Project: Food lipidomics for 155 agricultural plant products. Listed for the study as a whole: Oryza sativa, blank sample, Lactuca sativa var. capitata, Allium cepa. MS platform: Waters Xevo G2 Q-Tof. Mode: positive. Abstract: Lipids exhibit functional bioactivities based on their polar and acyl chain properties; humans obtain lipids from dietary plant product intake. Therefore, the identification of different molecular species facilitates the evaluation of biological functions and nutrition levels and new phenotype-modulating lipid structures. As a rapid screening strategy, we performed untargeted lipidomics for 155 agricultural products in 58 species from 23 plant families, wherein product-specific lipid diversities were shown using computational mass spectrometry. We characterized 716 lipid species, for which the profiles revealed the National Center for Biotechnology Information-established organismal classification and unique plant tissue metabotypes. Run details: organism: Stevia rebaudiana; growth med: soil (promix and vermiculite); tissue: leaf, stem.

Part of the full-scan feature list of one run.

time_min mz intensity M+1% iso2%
8.98 734.666 8.1e2 - -
8.98 1382.241 5.3e2 - -
8.98 908.766 5.2e2 - -
8.98 424.389 5.0e2 - -
8.98 217.193 3.4e2 - -
8.98 831.791 3.2e2 - -
8.99 546.517 1.1e3 - -
8.99 690.517 1.1e3 - -
8.99 734.679 7.1e2 - -
8.99 712.508 6.9e2 - -
8.99 1018.896 4.5e2 - -
8.99 1367.232 4.3e2 60 -
8.99 721.669 3.6e2 - -
8.99 111.092 3.5e2 - -
8.99 758.556 3.4e2 - -
8.99 713.563 3.2e2 - -
9.00 147.931 8.4e2 - -
9.00 953.835 6.8e2 - -
9.00 832.800 3.5e2 - -
9.01 1367.259 3.5e2 - -
9.03 1330.250 1.5e3 - -
9.03 716.526 7.2e2 - -
9.03 170.127 7.1e2 - -
9.03 724.702 4.9e2 - -
9.03 864.793 4.7e2 66 -
9.03 930.818 4.1e2 - -
9.03 562.542 3.1e2 - -
9.04 690.503 1.7e3 - -
9.04 708.676 1.3e3 - -
9.04 1359.275 1.2e3 - -
9.04 1330.225 1.1e3 - -
9.04 259.240 8.6e2 - -
9.04 715.522 8.1e2 - -
9.04 697.472 5.5e2 - -
9.04 219.209 3.4e2 - -
9.05 1373.286 1.3e3 - -
9.05 712.497 1.0e3 - -
9.05 257.223 8.0e2 - -
9.05 575.503 5.4e2 - -
9.05 693.447 5.4e2 - -
9.05 695.459 4.9e2 - -
9.05 710.489 3.8e2 - -
9.05 724.672 3.7e2 - -
9.06 1349.286 1.6e3 - -
9.06 710.674 7.4e2 - -
9.07 1372.280 9.3e2 - -
9.07 1353.226 6.6e2 - -
9.07 191.181 6.3e2 - -
9.07 894.550 5.7e2 - -
9.07 723.676 4.4e2 - -
9.07 285.253 4.1e2 - -
9.07 1378.206 3.7e2 - -
9.07 1352.204 3.5e2 - -
9.07 689.493 3.3e2 - -
9.10 691.507 8.2e2 - -
9.10 893.519 4.1e2 - -
9.10 759.574 3.2e2 - -
9.10 748.673 7.7e2 - -
9.10 537.437 7.3e2 21 -
9.10 1373.253 5.2e2 103 48
9.10 241.203 3.7e2 - -
9.10 1023.868 3.6e2 - -
9.10 1357.226 3.2e2 - -
9.11 1022.884 4.8e2 - -
9.11 715.502 5.9e2 - -
9.11 758.560 5.1e2 - -
9.11 125.111 3.7e2 - -
9.11 756.556 3.5e2 - -
9.12 169.137 4.3e2 - -
9.12 1023.896 5.1e2 - -
9.12 1393.388 4.7e2 - -
9.12 784.585 4.0e2 - -
9.12 689.614 3.4e2 - -
9.12 735.664 3.4e2 - -
9.12 872.630 3.4e2 - -
9.13 170.130 9.0e2 - -
9.13 1356.330 6.4e2 - -
9.13 188.962 6.1e2 - -
9.13 828.758 6.0e2 - -
9.13 713.488 4.6e2 - -
9.13 914.745 4.5e2 - -
9.13 147.935 1.1e3 - -
9.13 1391.407 3.8e2 - -
9.14 718.523 6.2e2 - -
9.14 673.469 5.1e2 43 -
9.14 183.149 4.1e2 - -
9.14 171.150 3.7e2 - -
9.14 734.655 3.4e2 - -
9.14 748.683 3.3e2 - -
9.14 720.656 3.2e2 - -
9.14 993.850 7.6e2 - -
9.14 1392.349 5.0e2 - -
9.15 1393.372 1.1e3 - -
9.15 429.368 7.7e2 - -
9.15 930.837 7.4e2 - -
9.15 708.640 6.2e2 - -
9.15 1391.373 5.6e2 - -
9.15 929.822 1.3e3 - -
9.15 691.498 7.7e2 - -
9.15 1395.381 6.3e2 - -
9.15 111.095 6.1e2 - -
9.15 537.429 5.6e2 - -
9.15 970.841 5.2e2 - -
9.15 167.037 4.2e2 - -
9.16 712.481 1.1e3 - -
9.16 994.863 3.7e2 - -
9.16 722.675 4.2e2 - -
9.16 695.477 3.9e2 - -
9.17 1392.386 8.0e2 - -
9.17 828.775 1.3e3 - -
9.17 978.852 1.3e3 - -
9.17 681.636 1.2e3 43 -
9.17 980.864 5.5e2 - -
9.17 384.370 5.3e2 - -
9.17 209.080 3.9e2 - -
9.17 1006.874 3.6e2 - -
9.17 1395.353 3.3e2 - -
9.18 149.933 8.7e2 - -
9.18 691.508 7.5e2 - -
9.18 1083.681 3.9e2 - -
9.18 871.563 1.4e3 - -
9.18 708.655 5.5e2 - -
9.18 829.796 4.5e2 - -
9.18 1357.382 4.0e2 - -
9.18 279.156 3.4e2 - -
9.18 784.568 3.4e2 - -
9.18 758.564 5.9e2 - -
9.18 697.485 5.6e2 - -
9.18 738.685 5.0e2 - -
9.19 1006.836 1.3e3 - -
9.19 1046.875 7.8e2 - -
9.19 715.496 6.8e2 - -
9.19 979.862 1.2e3 - -
9.19 695.453 6.3e2 - -
9.19 169.137 4.7e2 - -
9.19 130.054 4.4e2 - -
9.20 713.482 4.8e2 - -
9.21 188.959 8.7e2 - -
9.21 1108.925 5.8e2 - -
9.21 1084.718 5.0e2 - -
9.21 128.111 3.4e2 - -
9.21 1063.896 3.2e2 - -
9.22 1021.878 4.9e2 - -
9.22 392.283 4.3e2 - -
9.22 872.635 4.1e2 - -
9.23 1035.847 1.1e3 - -
9.23 1007.858 6.1e2 - -
9.23 872.591 5.8e2 - -
9.23 1022.877 5.6e2 - -
9.23 207.162 4.3e2 - -
9.23 998.788 3.8e2 - -
9.23 338.333 3.4e2 - -
9.23 852.781 9.6e2 - -
9.23 748.594 7.9e2 - -
9.23 893.526 5.3e2 - -
9.23 1019.870 4.0e2 - -
9.24 1081.697 1.0e3 - -
9.24 1036.880 9.5e2 - -
9.24 170.133 7.0e2 - -
9.25 1035.893 8.1e2 - -
9.25 1048.873 4.9e2 - -
9.25 697.465 3.9e2 - -
9.26 997.779 8.9e2 - -
9.27 706.643 1.2e3 - -
9.27 1083.715 8.7e2 - -
9.27 1082.702 5.9e2 - -
9.27 396.368 5.7e2 - -
9.29 878.804 1.7e3 - -
9.29 147.934 7.8e2 - -
9.29 1357.246 7.2e2 - -
9.29 1020.859 5.9e2 - -
9.29 996.842 5.2e2 - -
9.29 673.481 4.2e2 - -
9.29 711.470 3.7e2 - -
9.30 871.547 7.5e2 - -
9.30 956.827 6.5e2 - -
9.30 880.791 4.4e2 - -
9.31 575.499 8.4e2 - -
9.31 424.394 5.9e2 - -
9.31 723.675 4.4e2 - -
9.31 599.505 4.0e2 - -
9.31 678.607 4.0e2 - -
9.33 1352.220 8.1e2 - -
9.33 423.396 7.8e2 - -
9.33 1374.253 5.4e2 - -
9.33 1350.289 4.5e2 - -
9.33 1354.203 3.8e2 - -
9.33 689.483 3.5e2 - -
9.34 871.577 1.0e3 - -
9.34 149.024 8.9e2 - -
9.34 921.851 8.6e2 - -
9.34 177.167 7.8e2 - -
9.34 271.246 4.7e2 - -
9.34 217.195 4.4e2 - -
9.34 1356.233 4.2e2 - -
9.34 713.476 4.0e2 - -
9.34 513.489 3.7e2 - -
9.36 714.501 1.8e3 - -
9.36 720.660 1.3e3 - -
9.36 170.125 1.2e3 - -
9.36 1350.274 8.9e2 - -
9.36 716.512 7.9e2 - -
9.36 203.180 6.8e2 - -
9.36 259.240 6.2e2 - -
9.36 723.647 5.3e2 - -
9.36 205.196 5.1e2 - -
9.36 285.253 4.4e2 - -
9.36 325.284 4.0e2 - -
9.36 183.148 3.9e2 - -
9.38 1353.224 8.9e2 - -
9.38 907.648 6.2e2 - -
9.38 736.681 5.8e2 - -
9.38 922.871 5.0e2 - -
9.38 724.675 4.7e2 - -
9.38 1375.256 4.2e2 - -
9.38 149.132 4.0e2 - -
9.38 339.303 3.1e2 - -
9.39 562.530 1.5e3 55 -
9.39 859.798 1.2e3 82 -
9.39 823.723 9.2e2 31 -
9.39 191.181 7.6e2 - -
9.39 1374.277 5.8e2 - -
9.39 547.517 5.8e2 - -
9.39 697.476 5.6e2 - -
9.39 231.198 5.2e2 - -
9.39 327.304 4.6e2 - -
9.39 908.635 4.4e2 - -
9.39 399.383 3.2e2 - -
9.41 844.783 1.6e3 - -
9.41 708.667 8.4e2 - -
9.41 709.657 6.2e2 - -
9.41 894.519 4.5e2 - -
9.43 677.618 6.1e2 - -
9.43 171.144 3.3e2 - -
9.43 905.839 8.2e2 - -
9.43 723.683 5.1e2 - -
9.43 910.650 4.4e2 - -
9.44 562.522 8.4e2 - -
9.44 845.785 7.1e2 - -
9.44 688.490 6.7e2 - -
9.44 149.027 5.5e2 - -
9.44 1361.303 5.1e2 - -
9.44 719.462 3.9e2 - -
9.44 736.696 3.6e2 - -
9.46 930.826 1.2e3 - -
9.46 190.960 1.1e3 - -
9.46 872.569 7.5e2 31 -
9.46 662.677 7.5e2 - -
9.46 118.087 4.0e2 - -
9.47 909.647 8.6e2 - -
9.47 683.644 6.0e2 - -
9.47 844.801 4.4e2 - -
9.47 846.794 3.5e2 - -
9.47 980.840 1.3e3 - -
9.47 930.860 1.1e3 - -
9.48 931.852 9.3e2 38 -
9.48 1007.886 7.4e2 - -
9.48 692.521 6.3e2 - -
9.48 697.465 5.3e2 43 -
9.48 710.675 5.1e2 - -
9.48 831.786 4.2e2 - -
9.48 279.160 3.8e2 - -
9.48 1426.374 1.4e3 - -
9.48 893.535 5.5e2 63 -
9.48 831.805 3.4e2 - -
9.48 695.466 8.9e2 - -
9.48 1006.883 4.4e2 - -
9.48 696.645 4.2e2 - -
9.49 859.817 6.2e2 - -
9.49 907.638 5.8e2 - -
9.49 713.491 5.8e2 - -
9.49 697.485 5.2e2 - -
9.49 338.341 6.0e2 - -
9.49 861.814 3.8e2 - -
9.50 1007.861 5.8e2 - -
9.50 575.503 5.0e2 - -
9.50 1006.845 4.6e2 - -
9.50 395.377 3.5e2 - -
9.50 537.447 3.4e2 - -
9.50 736.681 3.1e2 - -
9.50 1428.419 9.8e2 - -
9.50 830.789 8.6e2 - -
9.50 392.287 5.0e2 - -
9.50 190.954 4.7e2 - -
9.51 859.796 9.5e2 - -
9.51 1466.421 7.4e2 - -
9.51 1430.365 6.8e2 - -
9.51 395.356 6.1e2 - -
9.51 823.723 3.3e2 - -
9.51 992.825 4.8e2 - -
9.51 1465.389 3.4e2 - -
9.52 819.774 8.2e2 - -
9.52 1468.365 6.2e2 59 -
9.52 171.149 5.6e2 - -
9.52 1006.864 3.9e2 - -
9.52 871.573 1.3e3 - -
9.52 1429.388 1.3e3 - -
9.52 536.433 9.4e2 - -
9.52 111.091 5.0e2 - -
9.52 129.100 3.2e2 - -
9.52 1467.410 6.0e2 67 -
9.52 1431.401 5.6e2 - -
9.53 860.806 1.0e3 - -
9.53 909.638 4.5e2 75 -
9.53 1470.388 4.7e2 - -
9.53 872.597 3.7e2 - -
9.53 129.104 3.3e2 - -
9.54 149.931 9.4e2 - -
9.54 190.961 6.1e2 - -
9.54 411.397 5.8e2 - -
9.54 397.376 4.6e2 - -
9.54 872.556 4.1e2 - -
9.54 1430.387 1.0e3 - -
9.54 1469.398 6.6e2 40 -
9.54 688.496 3.8e2 - -
9.54 1465.432 3.6e2 - -
9.54 125.108 3.1e2 - -
9.55 716.532 4.1e2 - -
9.55 1467.445 4.1e2 - -
9.55 1331.260 4.3e2 - -
9.55 712.494 9.0e2 - -
9.55 968.865 4.0e2 - -
9.55 710.475 3.4e2 - -
9.56 872.565 8.2e2 - -
9.56 931.854 4.3e2 - -
9.56 698.475 4.1e2 - -
9.56 673.473 4.0e2 - -
9.56 695.454 4.1e2 - -
9.56 1466.435 3.5e2 - -
9.56 719.469 3.2e2 - -
9.57 537.447 4.1e2 - -
9.57 689.497 6.6e2 - -
9.57 708.662 5.4e2 - -
9.57 873.586 5.3e2 - -
9.57 688.481 5.0e2 - -
9.58 170.129 9.4e2 - -
9.58 893.528 4.6e2 - -
9.58 689.474 4.2e2 - -
9.58 158.154 3.5e2 - -
9.58 118.088 3.2e2 - -
9.58 930.842 6.0e2 - -
9.58 859.795 4.5e2 - -
9.58 575.499 4.0e2 - -
9.58 682.651 3.7e2 - -
9.59 149.933 1.0e3 - -
9.59 536.441 5.9e2 - -
9.59 716.494 3.5e2 - -
9.59 908.518 4.1e2 - -
9.59 858.731 3.3e2 - -
9.59 190.958 9.5e2 - -
9.59 1429.414 6.0e2 - -
9.59 758.566 4.1e2 - -
9.59 125.111 3.3e2 - -
9.60 716.526 4.7e2 - -
9.60 715.539 3.5e2 - -
9.60 188.958 1.0e3 - -
9.60 111.094 5.6e2 - -
9.60 338.338 3.9e2 - -
9.60 411.395 3.6e2 - -
9.61 958.848 3.2e2 - -
9.61 1007.890 8.3e2 - -
9.61 537.441 4.0e2 - -
9.61 545.511 3.7e2 - -
9.62 697.469 6.0e2 - -
9.62 129.103 5.2e2 - -
9.62 998.915 3.3e2 - -
9.62 688.490 5.8e2 - -
9.62 931.844 4.2e2 - -
9.63 714.497 1.4e3 - -
9.63 894.547 6.4e2 - -
9.63 410.391 6.3e2 - -
9.63 713.484 5.4e2 - -
9.63 279.155 5.2e2 - -
9.63 1008.887 3.4e2 - -
9.63 391.284 1.5e3 25 -
9.63 1006.893 9.9e2 - -
9.63 958.892 6.9e2 - -
9.63 893.540 6.2e2 - -
9.63 695.457 5.1e2 43 -
9.63 872.575 4.3e2 - -
9.63 717.436 4.9e2 - -
9.64 818.767 8.0e2 - -
9.64 169.135 8.0e2 - -
9.64 1061.918 7.2e2 - -
9.64 747.616 3.8e2 - -
9.64 688.466 3.4e2 - -
9.64 147.933 9.7e2 - -
9.65 1007.904 7.5e2 - -
9.65 689.499 6.2e2 - -
9.65 729.952 3.9e2 66 -
9.65 759.558 3.5e2 - -
9.65 1026.829 3.5e2 - -
9.65 710.474 3.5e2 - -
9.65 537.453 3.4e2 - -
9.66 712.485 9.7e2 - -
9.66 536.432 8.0e2 - -
9.66 690.476 5.9e2 - -
9.66 1091.953 3.5e2 - -
9.66 207.155 3.4e2 - -
9.66 673.470 3.2e2 - -
